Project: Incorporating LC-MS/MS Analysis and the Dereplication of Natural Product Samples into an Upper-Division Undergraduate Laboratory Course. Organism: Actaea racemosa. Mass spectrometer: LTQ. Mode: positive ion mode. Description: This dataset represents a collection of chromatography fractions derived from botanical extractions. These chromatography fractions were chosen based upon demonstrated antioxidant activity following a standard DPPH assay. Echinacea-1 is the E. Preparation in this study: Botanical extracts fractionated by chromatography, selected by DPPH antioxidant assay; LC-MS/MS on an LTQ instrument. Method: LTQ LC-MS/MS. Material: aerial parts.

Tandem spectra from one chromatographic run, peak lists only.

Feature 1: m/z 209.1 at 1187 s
(153.0 100) (181.0 20) (125.0 20) (167.0 16) (135.0 13)
(209.1 12) (193.1 7) (167.9 7) (191.1 7) (92.9 6)

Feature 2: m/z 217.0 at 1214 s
(217.0 100) (161.1 60) (147.0 59) (199.0 52) (175.0 39)
(189.2 29) (143.0 22) (128.9 15) (133.0 14) (109.0 13)

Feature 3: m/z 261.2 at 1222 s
(261.0 100) (243.3 25) (219.1 10) (206.0 8) (215.1 8)
(233.1 5) (247.0 4) (205.2 4) (202.1 4) (105.0 4)

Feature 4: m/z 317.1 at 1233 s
(261.1 100) (245.0 29) (299.3 14) (298.4 10) (317.3 7)
(170.9 6) (263.5 4) (259.3 4)

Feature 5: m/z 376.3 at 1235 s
(302.1 100) (293.2 71) (209.0 21) (292.1 13) (358.2 13)
(275.1 11) (210.0 5) (219.1 5) (242.3 5) (240.3 4)

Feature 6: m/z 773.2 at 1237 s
(381.6 100) (762.6 51) (664.5 34) (729.1 33) (398.3 33)
(755.0 31) (736.7 26) (658.4 25) (666.6 21) (746.1 20)

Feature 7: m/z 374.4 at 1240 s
(240.3 100) (132.9 13) (358.1 11)

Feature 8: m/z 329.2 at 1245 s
(329.2 100) (311.4 39) (268.2 19) (253.1 19) (270.7 12)
(229.0 7) (293.1 7) (251.0 7) (215.0 4) (287.2 3)

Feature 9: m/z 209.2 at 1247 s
(193.1 100) (209.1 32) (153.0 27) (134.9 17) (151.0 16)
(124.9 13) (149.1 10) (191.0 10) (137.0 9) (194.1 7)

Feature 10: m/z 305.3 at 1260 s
(305.2 100) (287.1 22) (247.2 12) (284.8 9) (122.9 5)
(213.2 4) (249.1 4) (205.0 2) (197.1 2) (244.9 2)

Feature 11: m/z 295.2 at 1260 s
(221.0 100) (239.0 65) (277.1 25) (249.2 11) (267.2 8)
(203.0 7) (195.1 6) (160.9 5)

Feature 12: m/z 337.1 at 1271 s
(126.9 100) (319.3 29) (129.0 18) (279.1 17) (318.1 7)
(292.6 7) (247.3 7) (248.3 7) (254.3 7) (223.2 6)

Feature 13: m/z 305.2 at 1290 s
(305.1 100) (287.2 13) (247.1 13) (212.1 10) (261.2 5)
(273.2 4) (122.5 3) (200.1 3) (249.1 2) (259.1 2)

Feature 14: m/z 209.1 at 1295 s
(152.9 100) (124.9 27) (181.0 22) (193.1 20) (134.9 20)
(191.1 13) (167.0 10) (163.0 10) (111.0 9) (209.2 9)

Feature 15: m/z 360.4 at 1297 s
(240.3 100) (119.0 48) (242.3 19) (268.4 12) (164.1 6)
(117.0 5)

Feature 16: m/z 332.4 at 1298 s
(240.2 100) (119.0 11) (212.1 10)

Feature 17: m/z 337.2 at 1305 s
(319.1 100) (277.1 70) (275.3 47) (126.9 47) (279.0 37)
(293.2 18) (249.0 13) (128.9 12) (296.0 10) (165.2 9)

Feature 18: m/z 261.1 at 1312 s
(261.1 100) (243.1 16) (233.2 12) (205.2 7) (201.2 6)
(219.1 6) (215.2 5) (163.2 4) (187.1 4) (173.1 4)

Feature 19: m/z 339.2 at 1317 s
(321.2 100) (283.1 56) (223.0 54) (219.0 36) (303.4 36)
(298.2 32) (209.0 23) (323.0 20) (281.0 19) (213.3 18)

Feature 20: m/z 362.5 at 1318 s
(241.2 100) (242.3 85) (119.9 59) (118.9 50) (243.3 35)
(244.3 34) (240.2 27) (120.9 17) (270.3 8) (137.0 6)

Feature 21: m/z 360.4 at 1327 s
(240.2 100) (118.9 55) (242.2 30) (268.3 9)

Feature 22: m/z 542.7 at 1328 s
(507.3 100) (273.2 80) (524.6 79) (525.2 66) (533.2 64)
(542.4 61) (460.5 54) (506.6 46) (222.3 46) (534.5 44)

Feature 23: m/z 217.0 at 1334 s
(217.2 100) (199.0 28) (161.1 20) (175.1 17) (80.8 17)
(147.0 10) (189.0 9) (120.9 9) (109.0 8) (133.1 8)

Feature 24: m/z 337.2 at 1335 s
(279.2 100) (277.2 86) (319.1 84) (249.2 79) (337.2 63)
(295.6 41) (257.0 40) (209.0 32) (207.0 29) (237.0 23)

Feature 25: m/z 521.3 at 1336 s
(463.4 100) (503.0 69) (521.3 47) (505.1 44) (415.4 24)
(503.7 23) (453.0 22) (282.1 20) (475.1 20) (485.4 19)

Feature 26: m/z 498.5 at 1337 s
(199.1 100) (176.8 81) (221.2 60) (243.0 56) (428.2 47)
(481.4 37) (377.7 32) (440.0 30) (311.2 25) (480.5 24)

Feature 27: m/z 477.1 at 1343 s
(419.1 100) (477.4 85) (407.0 67) (459.2 60) (361.0 50)
(441.4 44) (403.6 43) (349.4 42) (265.2 40) (377.3 37)

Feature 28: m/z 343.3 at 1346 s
(343.3 100) (217.0 29) (325.2 26) (240.2 20) (271.0 19)
(297.1 13) (213.2 11) (160.9 9) (225.2 8) (207.1 7)

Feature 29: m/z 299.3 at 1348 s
(281.1 100) (271.0 42) (227.0 38) (299.2 38) (253.2 37)
(132.1 33) (254.5 30) (210.8 30) (193.8 23) (243.0 22)

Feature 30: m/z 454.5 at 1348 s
(384.4 100) (437.3 69) (436.3 69) (243.0 67) (396.6 49)
(386.8 47) (396.0 34) (398.0 32) (418.1 32) (353.5 31)

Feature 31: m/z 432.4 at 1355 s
(415.2 100) (154.9 83) (311.3 52) (316.8 50) (396.7 40)
(388.2 37) (315.0 36) (386.2 36) (362.3 35) (364.3 34)

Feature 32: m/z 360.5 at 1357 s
(268.3 100) (240.2 19) (118.9 11) (242.3 4)

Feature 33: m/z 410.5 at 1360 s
(392.2 100) (342.7 98) (352.2 77) (393.2 77) (317.7 71)
(375.4 41) (354.5 39) (368.7 34) (245.1 32) (217.0 30)

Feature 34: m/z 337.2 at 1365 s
(319.2 100) (279.2 55) (249.1 48) (127.0 27) (265.2 25)
(277.0 22) (219.0 20) (294.3 17) (203.2 16) (291.3 16)

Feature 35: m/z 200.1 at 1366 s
(87.9 100) (101.9 88) (200.2 50) (116.1 31) (130.1 18)
(73.9 13) (70.9 8) (96.9 6) (120.9 5) (158.1 5)

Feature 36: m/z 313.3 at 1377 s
(295.3 100) (257.3 64) (196.9 60) (285.3 46) (313.4 30)
(269.3 27) (271.0 27) (253.2 23) (266.8 20) (161.3 20)

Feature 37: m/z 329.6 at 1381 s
(329.3 100) (311.2 89) (268.3 66) (229.1 43) (203.2 39)
(215.1 28) (153.2 27) (239.2 22) (137.0 20) (232.1 19)

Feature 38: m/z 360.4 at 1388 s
(268.3 100) (240.3 44) (118.9 34) (242.3 8) (342.1 5)

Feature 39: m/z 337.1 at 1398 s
(279.1 100) (221.1 81) (277.2 64) (278.3 62) (249.2 54)
(219.2 53) (319.0 51) (281.4 42) (126.9 37) (291.0 31)

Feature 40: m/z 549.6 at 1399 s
(491.1 100) (481.7 78) (281.6 50) (489.3 49) (412.7 48)
(531.6 47) (503.6 42) (431.4 38) (433.0 33) (478.5 30)

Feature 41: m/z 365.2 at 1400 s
(347.1 100) (243.1 64) (307.3 40) (348.4 22) (305.2 19)
(329.2 14) (154.9 11) (335.2 11) (181.0 9) (171.1 8)

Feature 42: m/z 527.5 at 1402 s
(509.4 100) (410.8 51) (243.2 38) (499.1 32) (401.3 28)
(439.3 24) (459.0 23) (510.5 22) (390.9 21) (261.3 20)

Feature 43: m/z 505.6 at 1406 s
(487.5 100) (436.9 58) (379.2 50) (369.6 44) (283.0 44)
(488.9 41) (287.2 38) (281.2 36) (375.3 30) (377.0 28)

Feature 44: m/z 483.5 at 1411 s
(441.9 100) (425.4 47) (465.5 39) (406.4 36) (447.6 32)
(474.4 29) (459.4 23) (293.3 20) (265.1 17) (394.5 13)

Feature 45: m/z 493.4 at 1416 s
(493.4 100) (381.2 65) (243.1 22) (382.3 15) (287.2 9)
(259.1 8) (421.4 7) (171.0 5) (155.0 5) (447.1 5)

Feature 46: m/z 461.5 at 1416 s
(443.4 100) (384.2 93) (361.4 61) (392.6 42) (393.2 38)
(287.0 36) (345.1 33) (401.3 29) (402.7 25) (165.1 25)

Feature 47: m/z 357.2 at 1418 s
(268.9 100) (357.4 100) (311.3 18) (339.2 17) (267.3 15)
(287.0 10) (288.9 6) (301.7 6) (215.0 5) (251.1 5)

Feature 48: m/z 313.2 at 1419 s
(295.2 100) (313.2 80) (271.3 29) (224.1 28) (189.1 27)
(94.9 24) (196.9 22) (186.0 18) (257.2 17) (165.2 17)

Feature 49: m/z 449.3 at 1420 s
(337.2 100) (449.3 63) (199.0 17) (338.2 10) (215.0 8)
(377.3 8) (403.3 6) (391.2 6) (217.0 5) (243.2 4)

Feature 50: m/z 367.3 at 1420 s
(349.2 100) (309.3 88) (244.2 64) (245.1 52) (307.1 46)
(237.1 35) (279.0 31) (339.1 30) (207.0 23) (238.0 20)

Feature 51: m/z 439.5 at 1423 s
(371.2 100) (362.1 68) (421.4 41) (209.2 38) (199.0 31)
(321.4 30) (309.0 29) (295.3 29) (381.2 27) (313.0 24)

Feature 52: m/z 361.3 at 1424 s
(249.0 100) (268.3 30) (240.3 27) (269.4 27) (361.2 15)
(119.0 15) (241.3 10) (303.1 6) (315.3 6) (343.2 6)

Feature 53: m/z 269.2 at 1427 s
(251.3 100) (252.9 21) (211.4 17) (120.9 11) (233.1 10)
(241.4 8) (195.3 7) (181.0 7) (219.6 7) (226.9 6)

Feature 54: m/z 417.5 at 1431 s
(340.2 100) (203.3 28) (399.3 27) (371.2 26) (417.4 25)
(198.9 18) (348.7 17) (329.0 17) (381.4 16) (301.2 12)

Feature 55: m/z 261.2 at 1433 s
(261.1 100) (206.0 17) (243.1 13) (247.2 13) (203.0 5)
(202.0 3) (122.9 2) (225.2 2) (137.0 2) (145.9 2)

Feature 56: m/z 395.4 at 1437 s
(395.5 100) (377.2 98) (337.2 85) (318.3 83) (358.9 82)
(349.1 56) (326.9 46) (287.4 44) (269.1 41) (374.7 38)

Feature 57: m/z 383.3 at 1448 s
(327.1 100) (267.1 29) (281.2 14) (271.1 5) (207.0 4)

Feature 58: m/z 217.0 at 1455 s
(217.1 100) (80.8 22) (199.1 11) (175.2 7) (146.9 6)
(90.8 5) (157.1 4) (129.0 3) (160.9 3) (95.0 3)

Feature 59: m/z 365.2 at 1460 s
(243.0 100) (305.3 15) (307.2 15) (347.3 14) (329.0 6)
(365.2 6) (337.2 5) (221.4 4) (237.4 4)

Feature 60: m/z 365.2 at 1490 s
(243.1 100) (319.3 55) (347.2 40) (293.4 26) (305.0 19)
(295.2 18) (307.3 13) (217.2 12) (163.1 12) (321.3 10)

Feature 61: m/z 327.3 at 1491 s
(132.8 100) (309.2 76) (327.1 67) (215.0 44) (258.6 39)
(303.8 32) (269.2 31) (255.4 27) (220.9 24) (176.9 23)

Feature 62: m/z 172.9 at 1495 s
(131.1 100) (173.1 100) (131.7 93) (145.1 93) (129.9 35)
(116.0 20) (157.1 16) (164.3 16) (154.8 12) (56.9 12)

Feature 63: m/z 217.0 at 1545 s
(217.1 100) (175.0 27) (161.0 19) (146.9 15) (176.1 13)
(119.0 9) (121.0 9) (128.9 8) (134.9 8) (95.0 8)

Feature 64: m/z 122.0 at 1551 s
(121.9 100) (80.9 13) (94.9 11) (104.7 6) (106.9 3)
(93.7 3) (68.1 1)

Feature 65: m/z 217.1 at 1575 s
(217.1 100) (175.1 49) (189.0 35) (147.1 32) (199.2 28)
(176.1 24) (202.0 20) (161.0 19) (109.0 17) (160.4 16)

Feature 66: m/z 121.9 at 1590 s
(122.0 100) (95.0 21) (80.9 14) (79.3 6) (92.9 3)
(104.9 2) (105.9 2) (103.8 2) (81.9 2) (67.9 2)

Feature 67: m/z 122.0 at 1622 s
(121.9 100) (80.9 23) (94.9 15) (104.8 3) (103.7 2)
(81.9 2)

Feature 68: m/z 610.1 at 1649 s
(355.1 100) (267.1 21) (281.0 13)

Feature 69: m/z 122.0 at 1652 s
(121.9 100) (80.8 25) (94.8 14) (104.9 4) (92.9 3)
(106.9 2)

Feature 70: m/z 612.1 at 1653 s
(356.2 100) (355.1 80) (357.1 42) (267.0 23) (268.0 16)
(281.0 9) (269.0 8) (282.1 7) (221.0 6)

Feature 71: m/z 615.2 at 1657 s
(615.2 100) (357.1 56) (358.2 37) (359.1 22) (360.0 21)
(269.1 20) (268.0 19) (581.6 12) (255.8 8) (356.4 8)

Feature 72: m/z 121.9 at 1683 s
(121.9 100) (94.9 14) (80.9 13) (105.0 4) (93.9 3)
(67.9 2) (106.0 1) (82.1 1)

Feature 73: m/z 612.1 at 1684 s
(356.0 100) (355.1 87) (357.1 60) (267.0 26) (281.1 15)
(267.9 14) (269.1 13) (282.1 7) (221.1 7) (283.1 5)

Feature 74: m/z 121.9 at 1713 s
(121.9 100) (80.8 12) (94.9 11) (93.0 3) (65.9 1)
(67.8 1) (93.9 1) (78.9 1) (69.0 1)

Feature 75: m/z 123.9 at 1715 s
(123.9 100) (82.9 82) (82.2 13) (97.0 7)

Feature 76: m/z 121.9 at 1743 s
(122.0 100) (95.0 14) (80.9 11) (103.8 3) (104.9 2)
(78.1 1) (93.1 1)

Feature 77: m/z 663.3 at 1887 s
(607.4 100) (551.4 78) (495.2 13) (648.5 7) (550.8 6)
(647.5 4)

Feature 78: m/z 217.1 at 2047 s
(80.8 100) (217.1 53) (199.3 26) (147.2 21) (176.0 16)
(174.9 12) (189.1 12) (90.9 11) (148.9 11) (161.1 9)

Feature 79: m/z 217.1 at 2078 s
(217.1 100) (80.7 88) (189.0 15) (161.0 15) (175.9 12)
(90.8 11) (149.0 11) (177.1 11) (174.9 8) (172.9 7)

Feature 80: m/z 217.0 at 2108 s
(217.0 100) (80.7 98) (146.9 32) (90.8 25) (158.9 25)
(94.9 21) (123.2 20) (200.1 20) (175.0 19) (175.9 17)

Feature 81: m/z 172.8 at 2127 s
(173.1 100) (145.0 16) (131.9 15) (130.2 10) (156.1 9)
(110.1 9) (129.0 7) (157.2 7) (94.7 5) (73.0 5)

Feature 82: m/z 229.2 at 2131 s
(229.0 100) (170.8 41) (160.9 37) (158.8 20) (201.1 19)
(129.8 9) (212.3 7) (175.0 7) (157.2 7) (90.7 7)

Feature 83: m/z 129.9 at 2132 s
(130.0 100) (73.9 44) (85.8 12) (57.0 7)

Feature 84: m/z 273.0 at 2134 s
(215.1 100) (273.2 58) (205.0 29) (255.1 25) (226.2 18)
(228.7 14) (212.2 13) (217.1 10) (263.6 6) (186.1 5)

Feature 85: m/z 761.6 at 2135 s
(666.4 100) (572.4 81) (692.8 30) (667.2 24) (761.3 22)
(582.3 20) (752.2 18) (661.8 14) (740.2 13) (624.9 13)

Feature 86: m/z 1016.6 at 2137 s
(997.0 100) (993.4 91) (982.2 89) (916.5 74) (921.1 65)
(999.5 58) (997.7 56) (930.8 47) (1001.6 45) (968.0 45)

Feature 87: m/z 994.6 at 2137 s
(977.1 100) (965.1 40) (975.5 38) (979.7 31) (960.0 28)
(974.7 24) (971.9 21) (835.4 18) (830.1 17) (936.2 17)

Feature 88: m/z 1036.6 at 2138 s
(1016.5 100) (936.4 77) (1013.2 55) (1002.0 51) (1018.9 49)
(996.9 39) (893.5 34) (1036.6 33) (997.7 31) (1021.0 31)

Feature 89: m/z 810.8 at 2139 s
(742.5 100) (791.2 24) (684.6 20) (694.5 9) (780.9 9)
(674.6 9) (795.7 9) (682.7 7) (798.9 7) (796.8 6)

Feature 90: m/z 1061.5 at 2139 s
(1041.8 100) (1021.7 53) (1046.8 49) (1031.5 36) (961.3 33)
(1061.7 33) (1002.2 23) (1036.2 23) (1036.9 22) (986.8 21)

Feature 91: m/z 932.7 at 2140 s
(917.9 100) (874.3 53) (893.3 51) (796.5 41) (908.9 40)
(913.0 37) (903.1 33) (832.5 32) (900.6 29) (918.8 28)

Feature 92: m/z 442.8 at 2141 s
(374.8 100) (208.8 41) (206.8 25) (384.8 25) (324.8 24)
(368.9 21) (326.8 16) (316.7 14) (382.7 11) (385.4 9)

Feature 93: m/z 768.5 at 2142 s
(437.3 100) (438.3 96) (700.6 69) (642.7 25) (753.3 18)
(750.4 16) (632.7 15) (723.4 15) (756.7 9) (754.3 7)

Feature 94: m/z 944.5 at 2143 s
(929.4 100) (926.4 49) (904.8 40) (914.9 37) (899.7 32)
(930.1 28) (875.8 24) (844.8 24) (907.7 21) (849.2 19)

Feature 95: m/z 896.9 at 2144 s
(882.1 100) (760.6 34) (828.4 32) (692.6 24) (624.4 14)
(806.8 13) (896.6 13) (884.7 13) (739.1 13) (852.4 13)

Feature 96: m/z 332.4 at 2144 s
(240.2 100) (212.2 23) (119.0 17) (214.3 6) (216.9 5)

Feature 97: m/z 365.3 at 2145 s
(347.3 100) (296.9 24) (203.0 21) (176.3 19) (304.6 18)
(305.3 18) (350.5 17) (195.1 16) (365.3 15) (307.2 11)

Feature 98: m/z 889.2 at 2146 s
(752.7 100) (852.4 85) (875.0 81) (684.8 76) (889.6 75)
(877.7 66) (820.7 61) (829.4 60) (861.2 59) (870.1 54)

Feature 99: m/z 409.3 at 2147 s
(391.3 100) (272.9 63) (340.9 49) (226.9 41) (409.1 32)
(365.4 20) (342.7 17) (363.1 12) (349.4 11) (368.0 11)

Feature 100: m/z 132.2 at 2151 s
(111.1 100) (114.0 44) (90.8 40) (111.9 22) (131.9 12)
(91.8 5) (103.9 5) (87.9 5) (69.9 5)

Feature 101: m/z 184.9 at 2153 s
(143.9 100) (141.0 84) (140.3 11) (139.0 10) (167.0 5)

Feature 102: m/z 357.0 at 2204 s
(269.0 100) (268.1 24) (266.9 22) (286.9 8) (341.1 7)

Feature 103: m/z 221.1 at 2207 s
(205.0 100) (72.9 99) (206.1 24) (193.1 16) (165.0 15)
(221.1 14) (203.1 12) (175.1 11) (146.9 8) (132.9 6)

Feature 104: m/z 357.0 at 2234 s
(269.0 100) (267.0 21) (267.9 17) (287.0 8) (341.0 5)

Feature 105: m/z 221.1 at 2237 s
(72.8 100) (205.0 68) (206.1 21) (203.2 12) (221.1 10)
(165.0 8) (193.1 5) (179.1 5)

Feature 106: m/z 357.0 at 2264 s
(269.0 100) (267.0 22) (268.0 13) (287.0 7) (341.1 5)

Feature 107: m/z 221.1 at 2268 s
(72.9 100) (205.0 85) (206.1 13) (221.0 7) (203.1 6)
(193.0 6)
